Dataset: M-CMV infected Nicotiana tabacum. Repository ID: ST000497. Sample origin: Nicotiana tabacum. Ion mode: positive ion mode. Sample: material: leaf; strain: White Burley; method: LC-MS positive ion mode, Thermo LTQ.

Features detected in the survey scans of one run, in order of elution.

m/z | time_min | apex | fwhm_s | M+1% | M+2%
356.3 | 4.23 | 2.0e4 | 3 | - | -
255.2 | 4.23 | 2.7e4 | 2 | - | -
341.5 | 4.23 | 2.2e4 | 4 | - | -
522.4 | 4.23 | 2.0e4 | 3 | - | -
361.4 | 4.23 | 1.7e4 | 3 | - | -
523.4 | 4.23 | 1.4e4 | 4 | - | -
362.3 | 4.23 | 1.1e4 | 9 | - | -
524.4 | 4.23 | 1.1e4 | 2 | - | -
462.1 | 4.23 | 9.9e3 | 7 | - | -
390.3 | 4.24 | 4.5e4 | 2 | - | -
395.4 | 4.24 | 1.9e4 | 2 | - | -
327.3 | 4.24 | 1.4e4 | 4 | - | -
277.2 | 4.24 | 1.2e4 | 3 | - | -
458.2 | 4.24 | 1.1e4 | 2 | - | -
463.3 | 4.24 | 9.6e3 | 5 | - | -
309.2 | 4.25 | 4.3e4 | 2 | - | -
821.3 | 4.25 | 2.2e4 | 3 | 55 | -
291.3 | 4.25 | 1.5e4 | 2 | - | -
243.2 | 4.25 | 1.4e4 | 3 | - | -
328.3 | 4.25 | 9.7e3 | 4 | - | -
238.2 | 4.26 | 2.4e4 | 2 | - | -
260.2 | 4.26 | 1.5e4 | 3 | - | -
859.5 | 4.26 | 1.4e4 | 6 | - | -
554.4 | 4.27 | 2.6e4 | 2 | - | -
555.4 | 4.27 | 1.6e4 | 3 | 42 | -
132.1 | 4.27 | 1.3e4 | 42 | - | -
484.2 | 4.27 | 1.1e4 | 3 | - | -
237.2 | 4.28 | 2.6e4 | 3 | - | -
537.3 | 4.28 | 1.2e4 | 7 | - | -
433.4 | 4.28 | 3.8e4 | 2 | 22 | -
428.3 | 4.28 | 1.2e4 | 2 | - | -
976.3 | 4.28 | 1.1e4 | 3 | - | -
418.4 | 4.28 | 9.5e3 | 3 | - | -
423.4 | 4.28 | 9.2e3 | 3 | - | -
512.5 | 4.28 | 9.2e3 | 2 | - | -
268.1 | 4.29 | 2.6e4 | 2 | - | -
807.5 | 4.29 | 2.4e4 | 2 | 48 | 28
492.2 | 4.29 | 2.1e4 | 2 | - | -
273.1 | 4.29 | 1.2e4 | 5 | - | -
294.6 | 4.29 | 1.1e4 | 4 | - | -
823.3 | 4.29 | 9.3e3 | 3 | - | -
627.1 | 4.29 | 8.8e3 | 4 | - | -
514.5 | 4.29 | 8.7e3 | 6 | - | -
824.1 | 4.30 | 1.3e4 | 3 | - | -
819.4 | 4.31 | 8.5e3 | 2 | - | -
318.2 | 4.32 | 2.6e4 | 4 | - | -
282.2 | 4.32 | 1.3e4 | 9 | - | -
525.7 | 4.32 | 1.2e4 | 3 | - | -
856.1 | 4.32 | 9.8e3 | 3 | - | -
987.4 | 4.32 | 9.3e3 | 2 | - | -
405.3 | 4.33 | 3.8e4 | 2 | - | -
208.1 | 4.33 | 2.7e4 | 2 | - | -
390.3 | 4.33 | 2.7e4 | 2 | - | -
406.3 | 4.33 | 2.4e4 | 2 | - | -
226.1 | 4.33 | 2.4e4 | 3 | - | -
413.4 | 4.33 | 2.0e4 | 4 | - | -
404.3 | 4.33 | 1.8e4 | 3 | - | -
520.1 | 4.33 | 1.6e4 | 2 | - | -
521.1 | 4.33 | 1.1e4 | 2 | - | -
749.7 | 4.33 | 1.0e4 | 2 | - | -
493.3 | 4.34 | 3.2e4 | 3 | 48 | 20
334.5 | 4.34 | 2.4e4 | 2 | - | -
300.4 | 4.34 | 1.8e4 | 4 | - | -
284.4 | 4.34 | 1.4e4 | 17 | - | -
315.3 | 4.34 | 9.3e3 | 3 | - | -
488.1 | 4.34 | 5.3e4 | 2 | 33 | -
270.3 | 4.34 | 1.5e4 | 10 | - | -
487.5 | 4.34 | 1.5e4 | 3 | - | -
178.1 | 4.35 | 2.8e4 | 2 | - | -
358.5 | 4.35 | 2.6e4 | 3 | - | -
331.3 | 4.35 | 1.7e4 | 2 | - | -
761.4 | 4.35 | 1.0e4 | 1 | - | -
357.4 | 4.36 | 5.1e4 | 2 | - | -
352.1 | 4.36 | 5.0e4 | 2 | - | -
578.7 | 4.36 | 3.3e4 | 2 | 25 | -
330.3 | 4.36 | 1.8e4 | 2 | - | -
508.6 | 4.36 | 1.2e4 | 3 | - | -
261.2 | 4.36 | 1.1e4 | 4 | - | -
445.4 | 4.36 | 9.6e3 | 5 | - | -
378.4 | 4.37 | 1.3e4 | 4 | - | -
355.0 | 4.37 | 1.1e4 | 4 | - | -
827.6 | 4.37 | 1.0e4 | 2 | - | -
805.3 | 4.38 | 3.2e4 | 3 | 57 | -
377.3 | 4.38 | 2.3e4 | 3 | - | -
371.4 | 4.38 | 1.8e4 | 3 | - | -
459.4 | 4.38 | 1.3e4 | 4 | - | -
422.3 | 4.38 | 1.1e4 | 4 | - | -
440.4 | 4.38 | 9.9e3 | 10 | - | -
257.2 | 4.38 | 9.1e3 | 3 | - | -
220.1 | 4.38 | 4.6e4 | 2 | - | -
225.2 | 4.38 | 2.0e4 | 3 | - | -
752.0 | 4.38 | 1.9e4 | 2 | - | -
881.8 | 4.38 | 1.2e4 | 3 | - | -
606.5 | 4.38 | 1.2e4 | 5 | 42 | -
441.4 | 4.38 | 9.2e3 | 9 | - | -
414.4 | 4.38 | 8.6e3 | 5 | - | -
490.3 | 4.39 | 1.2e4 | 3 | - | -
862.8 | 4.39 | 9.4e3 | 4 | - | -
293.3 | 4.40 | 1.3e4 | 7 | - | -
428.3 | 4.40 | 1.1e4 | 5 | - | -
381.4 | 4.41 | 2.9e4 | 6 | - | -
92.1 | 4.41 | 1.3e4 | 10 | - | -
619.2 | 4.41 | 1.6e4 | 3 | 42 | -
266.2 | 4.41 | 1.2e4 | 9 | - | -
823.5 | 4.41 | 1.2e4 | 3 | - | -
380.4 | 4.41 | 1.2e4 | 6 | - | -
385.4 | 4.42 | 1.7e4 | 3 | - | -
157.1 | 4.42 | 1.4e4 | 58 | - | -
821.3 | 4.42 | 1.3e4 | 4 | 52 | -
296.2 | 4.43 | 2.2e4 | 8 | - | -
382.3 | 4.43 | 2.0e4 | 4 | 37 | -
116.0 | 4.43 | 2.0e4 | 80 | - | -
129.1 | 4.43 | 1.8e4 | 60 | - | -
387.4 | 4.43 | 1.5e4 | 3 | - | -
824.4 | 4.43 | 1.2e4 | 4 | - | -
501.9 | 4.43 | 1.2e4 | 2 | - | -
263.3 | 4.43 | 1.1e4 | 5 | - | -
873.6 | 4.43 | 1.0e4 | 4 | - | -
953.5 | 4.43 | 9.9e3 | 2 | - | -
984.3 | 4.43 | 9.7e3 | 5 | - | -
952.4 | 4.44 | 9.3e3 | 5 | - | -
505.2 | 4.44 | 9.0e3 | 6 | - | -
519.2 | 4.44 | 8.8e3 | 6 | - | -
448.3 | 4.44 | 1.7e4 | 2 | 35 | -
507.4 | 4.44 | 1.4e4 | 4 | - | -
443.4 | 4.44 | 9.4e3 | 10 | - | -
851.4 | 4.45 | 5.1e4 | 2 | 52 | 21
967.3 | 4.45 | 5.1e4 | 2 | 38 | 28
86.4 | 4.45 | 2.3e4 | 25 | - | -
861.4 | 4.45 | 2.1e4 | 2 | 43 | -
882.3 | 4.45 | 1.7e4 | 4 | 73 | -
863.4 | 4.45 | 1.6e4 | 4 | 85 | -
545.6 | 4.45 | 1.5e4 | 5 | 39 | -
845.6 | 4.45 | 1.5e4 | 2 | 47 | -
865.4 | 4.45 | 1.2e4 | 3 | 57 | -
543.5 | 4.45 | 1.2e4 | 5 | 46 | -
896.3 | 4.45 | 1.1e4 | 4 | - | -
262.2 | 4.45 | 1.1e4 | 3 | - | -
880.1 | 4.45 | 9.5e3 | 5 | - | -
860.3 | 4.46 | 2.4e4 | 3 | - | -
251.2 | 4.46 | 1.6e4 | 3 | - | -
587.6 | 4.46 | 1.6e4 | 3 | - | -
329.3 | 4.46 | 1.4e4 | 7 | - | -
439.3 | 4.46 | 1.3e4 | 2 | - | -
887.6 | 4.46 | 1.1e4 | 3 | 63 | -
525.5 | 4.46 | 1.0e4 | 4 | - | -
685.4 | 4.46 | 1.0e4 | 3 | - | -
477.4 | 4.46 | 1.0e4 | 5 | - | -
354.3 | 4.46 | 1.0e4 | 14 | - | -
457.4 | 4.46 | 9.6e3 | 8 | - | -
903.9 | 4.46 | 8.9e3 | 2 | - | -
463.2 | 4.46 | 8.8e3 | 11 | - | -
374.3 | 4.47 | 3.9e4 | 2 | - | -
407.4 | 4.47 | 3.1e4 | 3 | 35 | -
226.2 | 4.47 | 2.8e4 | 2 | - | -
379.3 | 4.47 | 1.5e4 | 4 | - | -
483.4 | 4.47 | 1.1e4 | 4 | 46 | -
952.7 | 4.47 | 8.7e3 | 6 | - | -
582.4 | 4.47 | 8.5e3 | 10 | - | -
222.1 | 4.47 | 1.6e4 | 3 | - | -
351.4 | 4.47 | 1.2e4 | 3 | - | -
410.5 | 4.47 | 9.4e3 | 3 | - | -
461.6 | 4.47 | 8.6e3 | 5 | - | -
976.6 | 4.48 | 2.9e4 | 2 | 65 | -
433.5 | 4.48 | 2.6e4 | 2 | 34 | 21
489.1 | 4.48 | 1.4e4 | 2 | 43 | -
427.4 | 4.48 | 1.2e4 | 5 | - | -
535.7 | 4.48 | 1.0e4 | 5 | - | -
328.3 | 4.48 | 9.6e3 | 4 | - | -
638.5 | 4.49 | 1.5e4 | 2 | - | -
603.5 | 4.50 | 2.6e4 | 3 | 39 | -
637.5 | 4.50 | 1.9e4 | 2 | - | -
308.3 | 4.50 | 1.1e4 | 4 | - | -
361.4 | 4.50 | 2.7e4 | 3 | - | -
258.2 | 4.50 | 2.4e4 | 3 | - | -
321.2 | 4.50 | 1.3e4 | 4 | - | -
626.6 | 4.50 | 1.2e4 | 2 | - | -
452.3 | 4.50 | 1.2e4 | 6 | - | -
573.4 | 4.50 | 9.5e3 | 4 | - | -
259.2 | 4.50 | 8.6e3 | 21 | - | -
291.2 | 4.51 | 4.6e4 | 2 | - | -
323.2 | 4.51 | 2.3e4 | 2 | - | -
286.4 | 4.51 | 2.3e4 | 7 | - | -
313.3 | 4.51 | 2.0e4 | 2 | - | -
273.3 | 4.51 | 1.9e4 | 2 | - | -
292.2 | 4.51 | 1.7e4 | 2 | - | -
422.3 | 4.51 | 1.0e4 | 5 | - | -
610.3 | 4.51 | 9.9e3 | 6 | - | -
356.2 | 4.51 | 9.5e3 | 9 | - | -
325.3 | 4.52 | 4.7e4 | 2 | 17 | -
348.3 | 4.52 | 2.4e4 | 2 | - | -
340.2 | 4.52 | 1.5e4 | 4 | - | -
546.5 | 4.53 | 1.1e4 | 3 | - | -
547.5 | 4.53 | 9.0e3 | 5 | - | -
293.3 | 4.53 | 5.1e4 | 3 | - | -
523.4 | 4.53 | 3.0e4 | 5 | - | -
393.4 | 4.53 | 3.0e4 | 4 | - | -
524.4 | 4.53 | 2.5e4 | 2 | - | -
388.2 | 4.53 | 1.9e4 | 4 | - | -
155.1 | 4.53 | 1.4e4 | 15 | - | -
467.3 | 4.53 | 1.2e4 | 5 | - | -
684.2 | 4.53 | 1.0e4 | 11 | - | -
253.2 | 4.54 | 1.5e4 | 4 | - | -
579.3 | 4.54 | 1.5e4 | 8 | 57 | -
402.4 | 4.54 | 1.3e4 | 3 | - | -
522.4 | 4.54 | 1.3e4 | 4 | - | -
419.3 | 4.54 | 1.2e4 | 3 | - | -
297.3 | 4.54 | 1.1e4 | 19 | - | -
230.2 | 4.55 | 4.5e4 | 2 | - | -
425.4 | 4.55 | 4.5e4 | 3 | 29 | -
574.4 | 4.55 | 3.1e4 | 2 | 27 | -
353.3 | 4.55 | 1.7e4 | 2 | - | -
252.3 | 4.55 | 1.6e4 | 2 | - | -
409.4 | 4.55 | 1.2e4 | 5 | - | -
521.4 | 4.55 | 9.3e3 | 5 | - | -
700.6 | 4.55 | 8.9e3 | 2 | - | -
379.4 | 4.56 | 4.6e4 | 2 | - | -
728.3 | 4.56 | 1.4e4 | 3 | - | -
733.6 | 4.56 | 1.3e4 | 1 | - | -
543.4 | 4.56 | 1.4e4 | 5 | - | -
275.2 | 4.56 | 9.1e3 | 3 | - | -
823.5 | 4.57 | 2.9e4 | 2 | 53 | -
86.3 | 4.57 | 1.8e4 | 2 | - | -
845.6 | 4.57 | 1.5e4 | 2 | 61 | -
588.3 | 4.57 | 9.9e3 | 3 | - | -
377.3 | 4.58 | 2.8e4 | 2 | - | -
484.4 | 4.58 | 1.3e4 | 2 | - | -
461.4 | 4.58 | 1.2e4 | 4 | - | -
629.2 | 4.58 | 1.1e4 | 3 | - | -
491.4 | 4.58 | 1.1e4 | 2 | - | -
685.5 | 4.58 | 1.1e4 | 2 | - | -
883.3 | 4.58 | 8.6e3 | 7 | - | -
274.2 | 4.58 | 1.8e4 | 2 | - | -
358.2 | 4.58 | 1.6e4 | 2 | - | -
687.5 | 4.58 | 1.2e4 | 4 | - | -
623.5 | 4.58 | 1.1e4 | 3 | - | -
410.3 | 4.58 | 1.1e4 | 3 | - | -
963.1 | 4.58 | 1.1e4 | 3 | - | -
384.3 | 4.58 | 9.9e3 | 3 | - | -
376.3 | 4.58 | 9.8e3 | 6 | - | -
214.2 | 4.59 | 4.7e4 | 3 | - | -
303.5 | 4.59 | 2.2e4 | 6 | - | -
236.1 | 4.59 | 1.9e4 | 3 | - | -
669.6 | 4.59 | 1.6e4 | 3 | - | -
215.2 | 4.59 | 1.5e4 | 6 | - | -
520.4 | 4.59 | 1.0e4 | 8 | - | -
272.2 | 4.60 | 3.1e4 | 2 | - | -
535.5 | 4.60 | 8.8e3 | 3 | - | -
827.6 | 4.61 | 3.2e4 | 2 | 54 | -
253.2 | 4.61 | 2.9e4 | 2 | - | -
255.2 | 4.61 | 2.0e4 | 3 | - | -
761.4 | 4.61 | 1.9e4 | 5 | - | -
442.3 | 4.61 | 1.3e4 | 6 | - | -
450.3 | 4.62 | 1.7e4 | 2 | - | -
282.3 | 4.62 | 1.6e4 | 4 | - | -
299.3 | 4.62 | 1.4e4 | 2 | - | -
447.2 | 4.62 | 1.4e4 | 6 | - | -
462.2 | 4.62 | 1.4e4 | 8 | - | -
540.4 | 4.62 | 1.3e4 | 6 | - | -
446.1 | 4.62 | 9.9e3 | 5 | - | -
614.2 | 4.62 | 9.2e3 | 1 | - | -
439.0 | 4.62 | 4.9e4 | 2 | - | -
440.1 | 4.62 | 3.7e4 | 2 | - | -
230.2 | 4.62 | 2.6e4 | 2 | - | -
268.2 | 4.62 | 2.6e4 | 5 | - | -
254.1 | 4.62 | 2.3e4 | 4 | - | -
134.1 | 4.62 | 2.2e4 | 2 | - | -
924.8 | 4.62 | 1.9e4 | 3 | - | -
94.1 | 4.62 | 1.7e4 | 50 | - | -
438.3 | 4.62 | 1.7e4 | 1 | - | -
587.2 | 4.62 | 1.4e4 | 3 | - | -
370.7 | 4.62 | 1.4e4 | 2 | - | -
371.6 | 4.62 | 1.4e4 | 2 | - | -
509.0 | 4.62 | 1.4e4 | 3 | 50 | -
144.1 | 4.62 | 1.4e4 | 2 | - | -
566.5 | 4.62 | 1.3e4 | 2 | - | -
216.2 | 4.63 | 3.8e4 | 2 | - | -
432.5 | 4.63 | 3.1e4 | 2 | - | -
240.2 | 4.63 | 1.3e4 | 6 | - | -
389.3 | 4.64 | 5.0e4 | 3 | - | -
386.1 | 4.64 | 2.0e4 | 3 | - | -
969.3 | 4.64 | 1.5e4 | 2 | - | -
563.1 | 4.64 | 1.4e4 | 2 | - | -
238.3 | 4.64 | 1.3e4 | 3 | - | -
794.8 | 4.64 | 1.2e4 | 7 | 36 | -
417.5 | 4.64 | 9.9e3 | 3 | - | -
487.5 | 4.64 | 9.2e3 | 15 | - | -
772.4 | 4.64 | 8.7e3 | 3 | - | -
388.1 | 4.65 | 5.0e4 | 1 | - | -
395.3 | 4.65 | 3.0e4 | 3 | - | -
372.3 | 4.65 | 2.8e4 | 2 | - | -
373.3 | 4.65 | 2.3e4 | 2 | - | -
393.3 | 4.65 | 2.2e4 | 2 | - | -
218.1 | 4.65 | 1.9e4 | 7 | - | -
298.4 | 4.65 | 1.6e4 | 20 | - | -
520.3 | 4.65 | 1.4e4 | 5 | - | -
726.3 | 4.65 | 1.3e4 | 2 | 64 | -
387.4 | 4.65 | 1.3e4 | 3 | - | -
396.3 | 4.65 | 1.3e4 | 3 | - | -
308.3 | 4.65 | 1.2e4 | 6 | - | -
518.3 | 4.65 | 1.2e4 | 5 | - | -
815.6 | 4.65 | 1.1e4 | 3 | - | -
762.6 | 4.65 | 1.1e4 | 4 | - | -
580.2 | 4.65 | 1.1e4 | 2 | - | -
794.3 | 4.65 | 2.1e4 | 3 | 21 | -
327.4 | 4.65 | 1.8e4 | 2 | - | -
326.3 | 4.65 | 1.8e4 | 2 | - | -
118.1 | 4.65 | 1.7e4 | 27 | - | -
365.5 | 4.65 | 1.6e4 | 5 | - | -
273.2 | 4.65 | 1.5e4 | 3 | - | -
320.2 | 4.65 | 1.3e4 | 2 | - | -
189.1 | 4.65 | 1.2e4 | 20 | - | -
697.7 | 4.65 | 1.2e4 | 2 | - | -
585.4 | 4.65 | 1.1e4 | 3 | - | -
837.0 | 4.65 | 1.0e4 | 3 | - | -
80.2 | 4.65 | 9.4e3 | 9 | - | -
662.0 | 4.65 | 8.6e3 | 3 | - | -
525.6 | 4.66 | 3.2e4 | 3 | 34 | -
256.2 | 4.66 | 3.0e4 | 3 | - | -
261.2 | 4.66 | 2.0e4 | 3 | - | -
501.6 | 4.66 | 1.8e4 | 3 | - | -
325.2 | 4.66 | 1.5e4 | 4 | - | -
739.5 | 4.66 | 1.5e4 | 5 | 34 | -
692.4 | 4.66 | 1.4e4 | 2 | 46 | -
257.2 | 4.66 | 1.3e4 | 5 | - | -
586.4 | 4.66 | 1.1e4 | 2 | - | -
762.4 | 4.66 | 1.0e4 | 4 | - | -
337.4 | 4.67 | 2.6e4 | 3 | - | -
316.2 | 4.67 | 2.2e4 | 2 | - | -
333.2 | 4.67 | 2.0e4 | 3 | - | -
536.2 | 4.67 | 1.2e4 | 3 | - | -
519.5 | 4.67 | 1.2e4 | 9 | - | -
611.2 | 4.67 | 1.0e4 | 4 | - | -
315.3 | 4.67 | 5.3e4 | 2 | - | -
426.3 | 4.67 | 5.3e4 | 2 | - | -
332.1 | 4.67 | 4.8e4 | 2 | - | -
336.3 | 4.67 | 4.8e4 | 2 | - | -
330.4 | 4.67 | 3.4e4 | 2 | - | -
431.3 | 4.67 | 2.6e4 | 2 | - | -
269.3 | 4.67 | 2.3e4 | 3 | - | -
313.3 | 4.67 | 2.1e4 | 4 | - | -
791.3 | 4.67 | 1.2e4 | 4 | - | -
751.4 | 4.67 | 9.6e3 | 2 | - | -
831.5 | 4.67 | 9.4e3 | 2 | - | -
268.3 | 4.68 | 3.4e4 | 3 | - | -
286.5 | 4.68 | 2.5e4 | 10 | - | -
809.3 | 4.68 | 1.4e4 | 2 | - | -
425.5 | 4.68 | 1.3e4 | 4 | - | -
469.1 | 4.68 | 1.1e4 | 4 | - | -
811.3 | 4.68 | 8.6e3 | 5 | - | -
409.5 | 4.69 | 1.1e4 | 7 | 45 | -
363.4 | 4.70 | 5.0e4 | 2 | 24 | -
436.3 | 4.70 | 2.8e4 | 4 | - | -
465.5 | 4.70 | 2.0e4 | 2 | - | -
306.2 | 4.70 | 1.5e4 | 4 | - | -
733.6 | 4.70 | 1.0e4 | 2 | - | -
253.2 | 4.70 | 9.1e3 | 10 | - | -
390.4 | 4.71 | 2.5e4 | 4 | - | -
184.2 | 4.71 | 2.5e4 | 4 | - | -
877.7 | 4.71 | 1.2e4 | 3 | - | -
412.5 | 4.71 | 1.2e4 | 2 | - | -
866.9 | 4.71 | 1.1e4 | 4 | - | -
235.2 | 4.71 | 5.3e4 | 2 | - | -
389.3 | 4.71 | 3.6e4 | 2 | - | -
474.1 | 4.71 | 3.4e4 | 2 | 32 | -
174.1 | 4.71 | 2.0e4 | 3 | - | -
523.5 | 4.71 | 2.0e4 | 7 | 49 | -
236.1 | 4.71 | 2.0e4 | 4 | - | -
411.4 | 4.71 | 1.4e4 | 3 | - | -
407.4 | 4.71 | 1.4e4 | 5 | - | -
669.6 | 4.71 | 1.4e4 | 2 | 45 | -
734.4 | 4.71 | 1.4e4 | 5 | 71 | -
385.4 | 4.71 | 1.3e4 | 3 | - | -
191.2 | 4.71 | 1.3e4 | 8 | - | -
579.2 | 4.71 | 1.0e4 | 6 | - | -
699.4 | 4.71 | 1.0e4 | 6 | - | -
402.3 | 4.71 | 9.1e3 | 13 | - | -
664.3 | 4.72 | 1.3e4 | 2 | 60 | -
245.2 | 4.72 | 1.3e4 | 6 | - | -
192.2 | 4.72 | 1.3e4 | 10 | - | -
510.4 | 4.72 | 1.1e4 | 3 | - | -
667.4 | 4.72 | 8.8e3 | 7 | - | -
223.1 | 4.73 | 4.6e4 | 2 | - | -
233.2 | 4.73 | 2.1e4 | 3 | - | -
358.3 | 4.73 | 1.0e4 | 7 | - | -
177.1 | 4.73 | 9.2e3 | 5 | - | -
234.2 | 4.74 | 5.3e4 | 3 | - | -
339.4 | 4.74 | 4.4e4 | 2 | - | -
365.4 | 4.74 | 2.0e4 | 2 | - | -
338.3 | 4.74 | 2.0e4 | 3 | - | -
644.4 | 4.74 | 1.3e4 | 3 | - | -
476.4 | 4.74 | 1.2e4 | 4 | - | -
649.6 | 4.74 | 1.1e4 | 3 | - | -
617.6 | 4.74 | 1.0e4 | 2 | - | -
366.4 | 4.74 | 9.1e3 | 13 | - | -
86.3 | 4.74 | 2.4e4 | 9 | - | -
565.5 | 4.74 | 8.7e3 | 7 | - | -
527.5 | 4.76 | 3.9e4 | 3 | - | -
173.1 | 4.76 | 3.1e4 | 3 | - | -
501.6 | 4.76 | 2.8e4 | 3 | - | -
